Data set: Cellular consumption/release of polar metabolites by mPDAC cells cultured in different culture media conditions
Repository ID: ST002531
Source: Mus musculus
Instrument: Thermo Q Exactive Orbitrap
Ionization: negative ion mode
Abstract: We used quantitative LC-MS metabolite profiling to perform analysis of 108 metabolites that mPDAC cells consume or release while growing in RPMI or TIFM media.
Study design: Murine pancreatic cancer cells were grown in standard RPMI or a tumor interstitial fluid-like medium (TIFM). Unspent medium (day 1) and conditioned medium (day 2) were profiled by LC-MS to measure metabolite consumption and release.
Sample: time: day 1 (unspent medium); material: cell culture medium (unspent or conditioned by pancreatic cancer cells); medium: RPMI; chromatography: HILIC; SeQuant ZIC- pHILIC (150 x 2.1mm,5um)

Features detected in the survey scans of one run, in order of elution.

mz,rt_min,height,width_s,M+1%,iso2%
317.162,10.54,2.8e4,7,-,-
142.918,10.54,2.4e4,7,-,-
227.131,10.54,2.0e4,11,-,-
136.037,10.56,1.9e5,12,-,-
136.059,10.56,1.5e5,13,-,-
136.035,10.56,7.5e4,14,-,-
167.059,10.56,4.7e4,11,-,-
146.083,10.56,3.7e4,39,-,-
326.014,10.56,2.9e4,8,-,-
105.986,10.56,1.7e4,18,-,-
166.083,10.58,1.9e5,9,-,-
115.004,10.58,1.5e5,7,-,-
436.059,10.58,8.3e4,13,-,-
136.065,10.58,6.0e4,13,-,-
225.038,10.58,3.7e4,13,-,-
116.026,10.58,2.7e4,23,-,-
260.993,10.58,2.6e4,13,-,-
88.989,10.58,2.5e4,18,-,-
232.613,10.58,2.4e4,44,-,-
100.005,10.58,1.8e4,9,-,-
137.042,10.60,2.0e5,15,-,-
88.041,10.60,1.2e5,13,-,-
269.083,10.60,1.2e5,11,-,-
138.989,10.60,9.7e4,86,-,-
317.061,10.60,7.2e4,12,-,-
114.020,10.60,6.8e4,15,-,-
74.024,10.60,4.7e4,12,-,-
222.064,10.60,4.4e4,11,-,-
197.041,10.60,4.2e4,20,-,-
315.090,10.60,3.7e4,12,-,-
668.495,10.60,3.4e4,12,-,-
312.016,10.60,3.0e4,20,-,-
98.799,10.60,2.5e4,8,-,-
94.773,10.60,2.2e4,30,-,-
123.990,10.60,2.2e4,53,-,-
287.052,10.62,4.0e4,11,-,-
245.159,10.62,2.5e4,34,-,-
472.081,10.62,2.2e4,10,-,-
233.976,10.62,1.8e4,7,-,-
176.458,10.62,1.7e4,24,-,-
179.031,10.64,9.9e4,13,-,-
450.099,10.64,8.8e4,8,-,-
339.043,10.64,3.7e4,11,-,-
294.075,10.64,3.2e4,12,-,-
523.380,10.64,3.2e4,8,-,-
140.244,10.64,2.7e4,13,-,-
146.692,10.64,2.4e4,20,-,-
301.902,10.64,2.2e4,14,-,-
188.418,10.64,2.2e4,29,-,-
273.096,10.66,2.0e5,11,-,-
115.004,10.66,1.7e5,5,-,-
118.034,10.66,1.4e5,13,-,-
132.025,10.66,1.1e5,7,-,-
454.113,10.66,9.0e4,8,-,-
309.008,10.66,5.4e4,18,-,-
209.061,10.66,5.0e4,12,-,-
137.992,10.66,3.7e4,33,-,-
662.391,10.66,3.6e4,19,-,-
124.002,10.66,3.3e4,30,-,-
312.096,10.66,2.8e4,15,-,-
446.085,10.66,2.6e4,6,-,-
138.019,10.66,2.5e4,13,-,-
506.351,10.66,2.3e4,7,-,-
127.062,10.66,2.2e4,19,-,-
476.095,10.66,2.1e4,8,-,-
78.090,10.66,2.0e4,8,-,-
360.115,10.66,2.0e4,14,-,-
98.806,10.66,1.9e4,15,-,-
271.320,10.66,1.9e4,35,-,-
123.869,10.66,1.8e4,8,-,-
80.141,10.66,1.7e4,14,-,-
132.036,10.68,1.2e5,13,-,-
123.038,10.68,7.4e4,13,-,-
159.524,10.68,6.5e4,19,-,-
196.039,10.68,5.0e4,12,-,-
220.028,10.68,4.9e4,18,-,-
553.819,10.68,4.0e4,6,-,-
313.047,10.68,3.3e4,11,-,-
413.986,10.68,3.1e4,14,-,-
159.466,10.68,2.7e4,17,-,-
132.053,10.68,2.7e4,12,-,-
369.978,10.68,2.6e4,18,-,-
188.453,10.68,2.6e4,6,-,-
132.020,10.68,2.4e4,11,-,-
250.852,10.68,2.4e4,20,-,-
264.922,10.68,2.1e4,18,-,-
168.752,10.68,2.1e4,58,-,-
136.022,10.70,6.8e4,14,-,-
335.025,10.70,5.9e4,6,-,-
638.098,10.70,5.4e4,17,-,-
295.000,10.70,5.1e4,10,-,-
424.012,10.70,4.0e4,10,-,-
320.997,10.70,3.9e4,10,-,-
236.046,10.70,3.8e4,11,-,-
159.583,10.70,3.7e4,17,-,-
111.021,10.70,3.6e4,32,-,-
192.913,10.70,3.3e4,29,-,-
235.971,10.70,2.7e4,10,-,-
197.527,10.70,2.3e4,12,-,-
127.898,10.70,2.3e4,50,-,-
290.090,10.70,2.1e4,15,-,-
175.062,10.70,2.0e4,30,-,-
163.989,10.70,1.9e4,18,-,-
165.602,10.70,1.9e4,12,-,-
360.120,10.70,1.7e4,11,-,-
383.976,10.72,1.1e5,19,-,-
198.020,10.72,8.1e4,17,-,-
154.013,10.72,8.0e4,15,-,-
85.013,10.72,7.8e4,29,-,-
128.046,10.72,7.5e4,10,-,-
166.016,10.72,7.2e4,11,-,-
306.997,10.72,5.6e4,12,-,-
117.058,10.72,3.1e4,19,-,-
75.037,10.72,3.0e4,12,-,-
141.020,10.72,3.0e4,86,-,-
337.002,10.72,2.1e4,11,-,-
237.872,10.72,1.9e4,12,-,-
384.525,10.72,1.9e4,41,-,-
311.011,10.74,1.5e5,19,-,-
132.026,10.74,8.2e4,10,-,-
353.152,10.74,7.6e4,16,-,-
307.995,10.74,4.4e4,20,-,-
490.203,10.74,4.0e4,11,-,-
465.967,10.74,3.8e4,15,-,-
307.102,10.74,3.5e4,13,-,-
94.978,10.76,1.3e5,12,-,-
312.008,10.76,1.2e5,19,-,-
263.992,10.76,4.1e4,16,-,-
385.043,10.76,3.1e4,7,-,-
135.046,10.76,2.3e4,11,-,-
133.015,10.78,1.6e5,30,-,-
362.999,10.78,3.6e4,8,-,-
74.025,10.78,3.4e4,15,-,-
83.015,10.78,1.8e4,24,-,-
118.042,10.80,2.1e5,16,-,-
308.101,10.80,1.8e5,14,-,-
198.956,10.80,1.8e5,80,-,-
285.021,10.80,5.5e4,12,-,-
210.092,10.80,3.5e4,14,-,-
157.052,10.80,3.0e4,47,-,-
233.976,10.80,3.0e4,20,-,-
89.044,10.80,2.5e4,11,-,-
281.140,10.80,2.2e4,7,-,-
104.036,10.82,2.1e5,17,-,-
175.026,10.82,1.4e5,12,-,-
623.138,10.82,1.2e5,14,-,-
144.031,10.82,5.9e4,45,-,-
277.966,10.82,5.8e4,29,-,-
166.027,10.82,2.3e4,20,-,-
179.040,10.82,2.3e4,11,-,-
120.249,10.82,2.3e4,7,-,-
294.403,10.82,1.9e4,26,-,-
303.017,10.82,1.8e4,6,-,-
113.036,10.82,1.8e4,22,-,-
325.030,10.84,1.9e5,20,-,-
432.991,10.84,1.0e5,11,15,-
132.924,10.84,7.4e4,32,-,-
94.990,10.84,6.7e4,6,-,-
645.118,10.84,2.5e4,10,-,-
183.062,10.84,2.3e4,10,-,-
332.061,10.84,2.3e4,7,-,-
187.043,10.84,2.2e4,18,-,-
257.927,10.84,2.2e4,14,-,-
284.140,10.84,2.0e4,17,-,-
134.037,10.86,9.7e4,12,-,-
162.961,10.86,4.4e4,20,-,-
341.111,10.86,3.6e4,20,-,-
319.029,10.86,2.4e4,18,-,-
326.030,10.86,2.2e4,17,-,-
127.949,10.86,1.7e4,29,-,-
117.020,10.88,2.2e5,16,-,-
180.062,10.88,1.9e5,14,-,-
188.941,10.88,9.2e4,20,-,-
278.003,10.88,7.1e4,14,-,-
326.014,10.88,5.5e4,11,-,-
354.029,10.88,3.0e4,14,-,-
403.992,10.88,2.3e4,10,-,-
97.974,10.88,2.0e4,11,-,-
160.084,10.88,2.0e4,19,-,-
335.904,10.88,1.9e4,23,-,-
73.048,10.88,1.8e4,14,-,-
172.951,10.90,6.8e4,12,-,-
320.013,10.90,4.2e4,22,-,-
256.022,10.90,2.4e4,14,-,-
358.883,10.90,2.4e4,18,-,-
364.892,10.92,3.0e4,17,-,-
160.951,10.92,2.4e4,28,-,-
206.952,10.92,2.3e4,19,-,-
289.910,10.92,2.0e4,8,-,-
116.026,10.92,2.0e4,10,-,-
335.051,10.92,1.9e4,8,-,-
290.090,10.92,1.9e4,17,-,-
268.903,10.92,1.9e4,14,-,-
233.926,10.94,1.5e5,18,-,-
234.923,10.94,1.2e5,17,-,-
96.985,10.94,1.2e5,86,-,-
281.013,10.94,7.4e4,16,-,-
80.917,10.94,4.9e4,26,-,-
184.969,10.94,4.0e4,24,-,-
403.008,10.94,3.9e4,14,-,-
138.021,10.94,2.3e4,13,-,-
320.898,10.94,2.0e4,22,-,-
191.058,10.94,1.7e4,23,-,-
286.914,10.96,2.3e5,18,-,-
209.936,10.96,1.1e5,19,16,41
288.911,10.96,9.0e4,17,-,-
94.972,10.96,5.5e4,17,-,-
298.916,10.96,4.6e4,23,-,-
94.992,10.96,4.0e4,32,-,-
300.979,10.96,3.5e4,18,-,-
350.863,10.96,3.0e4,28,-,-
215.035,10.96,2.9e4,19,-,-
199.956,10.96,2.6e4,44,-,-
293.893,10.96,2.4e4,16,-,-
117.930,10.96,2.2e4,22,-,-
271.089,10.96,2.2e4,7,-,-
204.915,10.96,2.1e4,13,-,-
275.937,10.96,2.1e4,16,-,-
130.958,10.96,2.0e4,19,-,-
116.929,10.98,1.3e5,25,-,-
292.894,10.98,9.8e4,17,-,-
336.901,10.98,6.7e4,26,-,-
236.955,10.98,6.5e4,20,-,-
155.948,10.98,5.6e4,16,-,-
122.968,10.98,5.4e4,24,-,-
312.901,10.98,4.9e4,16,-,-
228.934,10.98,4.6e4,22,-,-
91.031,10.98,4.5e4,5,-,-
238.130,10.98,4.5e4,17,-,-
287.914,10.98,4.3e4,14,-,-
212.930,10.98,3.8e4,13,-,-
142.918,10.98,3.8e4,25,-,-
140.920,10.98,3.6e4,31,-,-
136.938,10.98,3.2e4,8,-,-
135.031,10.98,2.5e4,19,-,-
215.965,10.98,2.4e4,11,-,-
171.068,10.98,2.3e4,41,-,-
185.078,10.98,1.8e4,17,-,-
178.052,11.00,1.5e5,11,-,-
94.984,11.00,1.4e5,17,-,-
311.904,11.00,7.0e4,17,-,-
258.923,11.00,6.8e4,30,-,-
300.993,11.00,6.0e4,11,-,-
172.953,11.00,5.3e4,10,-,-
237.952,11.00,4.7e4,19,-,-
330.864,11.00,3.4e4,26,-,-
177.042,11.00,3.3e4,36,-,-
424.016,11.00,3.1e4,7,-,-
179.036,11.00,2.8e4,17,-,-
281.110,11.00,2.5e4,16,-,-
314.933,11.00,2.4e4,18,-,-
294.890,11.00,2.0e4,14,-,-
261.000,11.02,1.7e5,11,8,-
276.934,11.02,8.1e4,25,-,-
263.146,11.02,6.0e4,12,-,-
197.960,11.02,5.8e4,73,-,-
94.977,11.02,5.2e4,16,-,-
94.994,11.02,4.7e4,24,-,-
196.905,11.02,2.6e4,17,-,-
220.938,11.02,2.6e4,22,-,-
172.027,11.02,2.0e4,8,-,-
435.148,11.02,1.8e4,8,-,-
269.015,11.02,1.7e4,7,-,-
313.933,11.04,1.4e5,20,-,-
166.959,11.04,7.5e4,24,-,-
298.096,11.04,6.1e4,12,-,-
156.945,11.04,4.3e4,19,-,-
135.046,11.04,2.9e4,18,-,-
523.008,11.04,2.1e4,8,-,-
391.911,11.04,2.1e4,13,-,-
74.025,11.04,2.1e4,11,-,-
189.079,11.04,2.0e4,25,-,-
156.068,11.04,1.7e4,16,-,-
370.872,11.06,5.6e4,17,-,-
366.966,11.06,4.4e4,11,-,-
151.986,11.06,4.2e4,11,-,-
172.971,11.06,2.4e4,13,-,-
335.023,11.06,2.2e4,8,-,-
315.930,11.06,2.1e4,14,-,-
252.886,11.08,1.5e5,29,-,-
94.984,11.08,1.0e5,10,-,-
286.164,11.08,6.3e4,12,-,-
412.985,11.08,6.3e4,11,-,-
269.121,11.08,3.0e4,10,-,-
232.030,11.08,2.6e4,10,-,-
255.883,11.08,2.6e4,23,-,-
262.996,11.08,2.5e4,8,-,-
406.905,11.08,2.5e4,20,-,-
294.906,11.08,2.3e4,24,-,-
247.033,11.10,2.3e5,11,-,-
145.015,11.10,1.8e5,7,-,-
401.977,11.10,1.4e5,7,-,-
160.026,11.10,1.0e5,10,-,-
152.036,11.10,7.0e4,8,-,-
411.093,11.10,6.1e4,19,-,-
115.004,11.10,4.9e4,33,-,-
332.862,11.10,4.6e4,13,-,-
78.919,11.10,4.0e4,26,-,-
304.119,11.10,3.2e4,7,-,-
77.970,11.10,2.4e4,28,-,-
249.028,11.10,2.3e4,10,-,-
479.954,11.10,1.9e4,6,-,-
254.884,11.12,1.8e5,25,-,-
334.102,11.12,1.8e5,7,-,-
120.013,11.12,1.1e5,12,-,-
236.046,11.12,1.1e5,7,-,-
272.885,11.12,1.0e5,34,-,-
195.907,11.12,8.1e4,35,-,-
307.119,11.12,5.5e4,6,-,-
349.995,11.12,3.1e4,8,-,-
94.987,11.12,2.8e4,18,-,-
103.041,11.12,2.2e4,17,-,-
227.131,11.12,1.8e4,24,-,-
352.112,11.14,7.2e4,6,-,-
176.945,11.14,6.5e4,5,-,-
137.941,11.14,4.8e4,11,-,-
158.945,11.14,4.6e4,6,-,-
209.069,11.14,4.2e4,7,-,-
356.901,11.14,4.0e4,5,-,-
401.073,11.14,3.3e4,13,-,-
311.171,11.14,3.0e4,30,-,-
175.986,11.14,2.7e4,27,-,-
358.978,11.14,2.7e4,6,-,-
325.187,11.14,2.1e4,30,-,-
410.871,11.16,2.1e5,4,-,-
336.996,11.16,1.7e5,6,-,-
374.850,11.16,1.3e5,4,-,-
248.010,11.16,1.0e5,5,-,-
274.874,11.16,8.7e4,4,-,-
335.051,11.16,2.6e4,8,-,-
88.989,11.16,1.9e4,18,-,-
292.202,11.16,1.7e4,76,-,-
236.904,11.18,1.9e5,5,-,-
412.860,11.18,1.2e5,4,-,-
430.870,11.18,8.6e4,4,-,-
255.915,11.18,8.2e4,5,-,-
454.817,11.18,4.3e4,4,-,-
256.920,11.18,4.2e4,5,-,-
450.090,11.18,4.2e4,7,-,-
334.024,11.18,3.6e4,5,-,-
96.960,11.20,6.6e4,7,-,-
474.816,11.20,6.6e4,7,-,-
492.826,11.20,6.0e4,6,-,-
284.270,11.20,1.7e4,12,-,-
728.801,11.22,4.3e4,18,-,-
198.920,11.22,3.1e4,36,-,-
620.815,11.22,2.6e4,15,-,-
926.721,11.22,2.2e4,11,-,-
538.823,11.22,1.9e4,16,-,-
730.766,11.24,5.8e4,12,-,-
279.024,11.24,3.3e4,10,-,-
510.863,11.26,2.2e5,17,-,-
608.841,11.26,1.6e5,15,-,-
706.821,11.26,8.7e4,12,-,-
180.953,11.26,8.5e4,24,-,-
106.015,11.26,3.1e4,10,-,-
638.099,11.26,3.1e4,15,-,-
668.116,11.26,2.5e4,10,-,-
514.828,11.26,2.5e4,12,-,-
73.233,11.26,2.5e4,12,-,-
782.818,11.26,2.0e4,7,-,-
423.165,11.26,1.8e4,28,-,-
261.032,11.26,1.8e4,7,-,-
586.859,11.28,1.3e5,11,-,-
103.004,11.28,1.2e5,15,-,-
140.978,11.28,7.8e4,16,-,-
158.927,11.28,6.3e4,12,-,-
828.743,11.28,5.4e4,12,-,-
684.839,11.28,4.9e4,6,-,-
197.897,11.28,4.8e4,21,-,-
212.891,11.28,3.0e4,19,-,-
134.944,11.28,2.2e4,11,-,-
662.406,11.28,1.9e4,9,-,-
118.952,11.30,1.8e5,19,-,-
414.849,11.30,1.8e5,19,-,-
216.930,11.30,1.6e5,35,-,-
200.945,11.30,6.7e4,13,-,-
132.947,11.30,5.7e4,12,-,-
392.908,11.30,5.3e4,13,-,-
496.867,11.30,5.1e4,12,-,-
804.799,11.30,4.6e4,7,-,-
180.901,11.30,3.1e4,12,-,-
159.465,11.30,2.4e4,40,-,-
294.874,11.30,2.3e4,11,-,-
126.021,11.30,2.3e4,18,-,-
398.889,11.30,2.1e4,13,-,-
826.779,11.30,2.1e4,11,-,-
490.885,11.30,1.8e4,10,-,-
904.740,11.30,1.8e4,7,-,-
201.977,11.32,7.7e4,19,-,-
458.856,11.32,4.7e4,21,-,-
178.942,11.32,3.8e4,13,-,-
152.928,11.32,2.9e4,22,-,-
718.793,11.32,2.8e4,12,-,-
260.912,11.32,2.8e4,45,-,-
708.784,11.32,2.2e4,11,-,-
294.399,11.32,1.8e4,27,-,-
264.922,11.32,1.8e4,59,-,-
159.967,11.32,1.8e4,11,-,-
806.763,11.32,1.8e4,9,-,-
